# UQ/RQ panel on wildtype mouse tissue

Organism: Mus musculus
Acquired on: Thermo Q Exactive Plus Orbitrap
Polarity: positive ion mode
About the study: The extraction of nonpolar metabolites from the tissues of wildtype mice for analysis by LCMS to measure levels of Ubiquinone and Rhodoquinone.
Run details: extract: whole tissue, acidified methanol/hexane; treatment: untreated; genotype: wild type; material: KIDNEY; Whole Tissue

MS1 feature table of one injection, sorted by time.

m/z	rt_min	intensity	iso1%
933.519	9.71	2.5e4	-
837.621	9.71	2.3e4	-
726.519	9.71	2.2e4	-
862.983	9.71	2.2e4	-
799.008	9.71	2.1e4	-
966.390	9.71	1.9e4	-
829.956	9.71	1.8e4	-
755.575	9.71	5.7e4	-
812.623	9.71	5.4e4	-
980.374	9.71	5.1e4	62
809.472	9.71	4.8e4	-
827.461	9.71	4.4e4	-
911.499	9.71	3.1e4	-
955.784	9.71	2.7e4	-
959.342	9.71	2.6e4	-
862.629	9.71	2.1e4	-
838.462	9.71	2.0e4	-
930.386	9.71	1.9e4	-
997.397	9.71	1.7e4	-
915.711	9.71	1.7e4	-
968.342	9.71	6.5e4	-
863.469	9.71	5.3e4	-
977.362	9.71	4.3e4	-
796.432	9.71	4.1e4	-
781.564	9.71	3.9e4	-
972.363	9.71	3.2e4	-
876.440	9.71	3.1e4	-
996.409	9.71	2.1e4	-
843.444	9.71	2.0e4	-
870.990	9.71	2.0e4	-
658.703	9.71	1.9e4	-
976.403	9.71	1.8e4	-
734.559	9.71	1.7e4	-
614.873	9.71	6.7e4	53
838.649	9.71	4.0e4	-
894.509	9.71	3.8e4	-
622.747	9.71	3.3e4	-
648.681	9.71	2.7e4	-
898.463	9.71	2.0e4	-
611.725	9.71	1.9e4	-
811.015	9.71	1.9e4	-
859.993	9.71	1.7e4	-
969.355	9.72	6.5e4	-
632.774	9.72	4.6e4	-
877.455	9.72	3.4e4	-
621.753	9.72	3.2e4	-
804.590	9.72	2.9e4	-
845.965	9.72	2.7e4	-
841.453	9.72	2.5e4	-
995.394	9.72	1.9e4	-
638.654	9.72	1.9e4	-
827.965	9.72	1.7e4	-
631.781	9.72	3.8e4	-
623.742	9.72	3.3e4	-
612.862	9.72	2.6e4	-
854.473	9.72	2.4e4	-
984.387	9.72	2.2e4	-
649.678	9.72	2.0e4	-
795.430	9.72	6.1e4	-
912.506	9.72	2.7e4	-
612.724	9.72	2.5e4	-
880.473	9.72	2.3e4	-
636.768	9.72	1.9e4	-
613.725	9.72	1.8e4	-
629.135	9.72	1.7e4	-
613.365	9.72	6.3e4	117
896.513	9.72	5.7e4	-
974.382	9.72	3.6e4	92
663.337	9.72	3.4e4	-
756.577	9.72	3.4e4	-
973.385	9.72	2.5e4	-
874.483	9.72	2.3e4	-
678.701	9.72	1.9e4	-
657.986	9.72	1.7e4	-
808.017	9.72	1.7e4	-
603.869	9.73	3.2e4	-
689.731	9.73	2.9e4	-
947.504	9.73	2.5e4	-
936.420	9.73	2.4e4	-
633.767	9.73	2.3e4	-
856.977	9.73	2.1e4	-
843.453	9.73	1.9e4	-
945.515	9.73	5.8e4	-
929.778	9.73	5.2e4	-
857.977	9.73	3.5e4	-
951.385	9.73	2.9e4	-
924.441	9.73	2.7e4	-
817.595	9.73	2.5e4	-
707.386	9.73	2.4e4	-
829.966	9.73	2.1e4	-
612.362	9.73	2.0e4	-
939.446	9.73	1.8e4	-
691.723	9.73	1.7e4	-
705.898	9.73	2.9e4	-
975.367	9.73	2.9e4	-
854.449	9.73	2.8e4	-
840.464	9.73	2.7e4	-
873.982	9.73	1.9e4	-
600.356	9.73	6.5e4	94
699.908	9.73	2.7e4	-
